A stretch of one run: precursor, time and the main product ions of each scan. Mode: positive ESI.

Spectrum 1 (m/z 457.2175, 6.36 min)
132.0964 68
200.0576 56
291.2208 101
292.2185 93
306.7151 23
327.2393 81
330.1449 54
354.3322 93
360.2185 66
377.3273 46
433.1944 46
438.8507 95
439.2180 74
441.3252 77
455.3242 95
457.2209 999

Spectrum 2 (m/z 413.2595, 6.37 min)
86.0978 99
133.0873 53
151.0961 615
155.0613 54
297.2892 46
313.1125 72
333.2995 999
334.3068 145
334.7935 40
379.3237 43
385.1536 46
391.2965 63
397.3195 56
411.0921 92
411.2693 97
411.3236 70

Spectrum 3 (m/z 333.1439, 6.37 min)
85.1001 330
89.0615 219
91.0530 355
111.1114 219
141.9908 297
151.0978 202
240.2649 508
240.9145 277
273.1349 223
315.1433 107
331.2105 248
333.1455 999

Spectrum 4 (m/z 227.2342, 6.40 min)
97.0991 999
107.0856 943
125.0256 721
129.0514 925
129.1250 685
169.1555 685
179.9788 648
192.1786 851
209.1857 795
210.1015 999

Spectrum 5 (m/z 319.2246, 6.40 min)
229.2121 67
283.2648 169
303.1717 48
313.2094 123
317.1024 72
319.2224 999

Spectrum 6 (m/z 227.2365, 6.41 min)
186.9519 774
199.0977 448
209.1586 835
211.1111 999

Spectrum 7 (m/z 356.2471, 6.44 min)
127.0944 225
127.1483 203
271.1552 178
285.2487 81
308.3274 150
309.1445 162
312.1241 128
313.2910 259
331.3026 999
332.3076 240
333.3176 156
338.3520 215
339.3520 225
354.2891 131
354.3245 272
354.3606 109

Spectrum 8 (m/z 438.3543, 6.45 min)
111.0468 98
137.0879 39
143.0386 52
161.0112 60
177.1186 136
179.1075 78
189.1092 50
190.9493 34
221.1396 66
224.9548 39
240.1568 58
261.9903 41
289.1758 46
317.1380 41
319.8205 44
383.1866 41
417.0146 48
438.3508 999

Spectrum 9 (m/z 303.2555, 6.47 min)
83.0213 138
95.0841 192
137.1331 110
155.0830 112
169.0296 125
193.1925 146
211.2039 889
212.2043 102
229.2203 105
241.2314 102
244.1278 125
251.0820 164
285.1066 123
285.2419 999
285.6968 54
286.2343 199
287.2501 110
301.1593 107

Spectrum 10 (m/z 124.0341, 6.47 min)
84.0444 930
107.0572 999

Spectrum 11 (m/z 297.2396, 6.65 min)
137.1369 6
297.2395 999

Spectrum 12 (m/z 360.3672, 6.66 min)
125.0933 368
171.1381 237
182.0795 279
268.2964 195
269.1598 116
284.2610 258
311.3586 242
335.3069 147
340.3588 279
358.1786 168
358.2570 79
358.2881 210
358.3668 999

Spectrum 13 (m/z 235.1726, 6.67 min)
86.0962 999
166.9788 71
193.0850 167

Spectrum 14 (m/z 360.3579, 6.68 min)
81.0657 141
89.0627 134
91.0558 148
97.0977 99
155.1389 134
164.0804 111
245.0760 69
261.2174 78
265.2437 104
268.2941 74
287.0663 74
299.2571 42
302.2103 76
324.2304 44
340.3590 295
358.3649 104
360.3599 999

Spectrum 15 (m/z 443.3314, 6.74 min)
127.1501 95
134.0887 70
151.0998 88
155.1079 88
161.1186 111
163.1468 80
196.0722 73
198.1298 85
275.1135 95
324.3211 59
347.3163 482
349.3290 72
365.3385 62
366.3493 86
409.2781 65
441.1893 95
441.3295 70
443.3358 999

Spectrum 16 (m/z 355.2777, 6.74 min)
95.0163 88
99.0637 153
121.0682 65
140.0841 101
211.0851 76
215.1758 94
230.1436 70
231.2122 63
249.0664 92
249.2651 59
251.1639 76
313.2909 178
331.3032 999
332.3117 247
333.3036 216
349.3174 76
353.1256 112
355.2792 821

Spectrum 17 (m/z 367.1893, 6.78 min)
349.2851 193
349.3412 184
367.1877 999

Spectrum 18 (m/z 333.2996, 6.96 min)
85.0979 71
89.0596 317
99.1187 49
111.1147 45
113.1326 47
125.1338 32
133.0840 315
134.0909 90
151.0956 999
152.1028 96
176.9958 35
183.2200 60
199.1463 29
228.2359 35
271.2669 52
273.2689 36
313.2746 38
333.3029 645

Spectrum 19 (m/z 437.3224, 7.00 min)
117.0663 116
149.0934 79
177.1055 106
255.1705 65
256.1680 57
265.0696 51
274.2666 106
311.2521 59
334.3058 87
339.2827 150
340.2946 59
395.9607 89
401.2356 65
419.2449 76
421.3494 93
435.2392 76
437.3249 999

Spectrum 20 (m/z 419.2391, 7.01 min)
171.1403 142
194.0466 113
312.2931 89
327.2801 104
339.2868 999
340.2946 284
340.7355 43
358.1439 120
379.2529 99
401.3161 67
417.2137 89

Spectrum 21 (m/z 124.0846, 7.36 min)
123.0923 103
124.0360 133
124.0873 999
124.3383 18

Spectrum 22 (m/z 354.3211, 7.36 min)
81.0172 61
93.0386 58
97.0993 115
117.0710 62
131.0900 67
147.0841 101
251.2727 62
255.2129 62
265.2654 52
295.2789 160
313.2966 208
314.2967 50
331.3019 999
332.3064 119
336.2463 51
349.3108 63
352.2032 52
354.3182 873

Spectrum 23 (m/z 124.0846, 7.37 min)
96.0781 23
124.0870 999

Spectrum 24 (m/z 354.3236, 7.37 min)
99.0617 75
99.1149 62
108.0538 45
113.0769 43
117.0706 90
131.0881 117
139.0862 48
147.0831 51
162.1003 67
176.1510 42
227.0822 54
293.2628 51
313.2876 160
314.2943 42
331.3038 999
332.3077 189
333.3076 55
349.3106 68

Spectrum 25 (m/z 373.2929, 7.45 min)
95.0901 86
155.1468 24
173.1535 200
177.0892 30
191.1607 70
201.1489 999
202.1535 51
203.1593 55
203.9594 50
229.1797 924
230.1769 38
231.1888 110
311.3091 41
355.2870 771
355.3721 49
356.2801 176
357.2877 84

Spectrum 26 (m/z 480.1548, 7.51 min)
91.0556 205
225.0372 121
268.9773 126
326.9698 134
341.0264 158
343.9896 199
344.9830 409
355.0744 166
359.0269 999
360.0420 240
361.0240 357
429.0907 742
430.0822 307
431.0814 212
445.1217 138
463.1320 597
464.1204 307
465.1254 322

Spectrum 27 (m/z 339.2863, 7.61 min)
95.0857 24
123.1136 18
133.1035 21
161.1319 15
214.1312 16
217.1096 21
281.1579 11
281.2401 14
285.2753 16
293.1765 15
307.1916 14
337.2639 11
339.2858 999

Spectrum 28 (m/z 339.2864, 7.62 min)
219.2031 6
339.2867 999

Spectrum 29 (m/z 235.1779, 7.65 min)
86.0969 487
235.1816 999

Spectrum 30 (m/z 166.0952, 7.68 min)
120.0757 79
124.0851 458
125.0733 90
131.0506 101
166.0989 999

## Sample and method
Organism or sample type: Homo sapiens
Instrument: maXis
Preparation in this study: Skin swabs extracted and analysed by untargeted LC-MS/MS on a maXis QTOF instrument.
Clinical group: psoriasis
Material: skin swab
Data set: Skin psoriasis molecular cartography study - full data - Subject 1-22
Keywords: Skin, Psoriasis
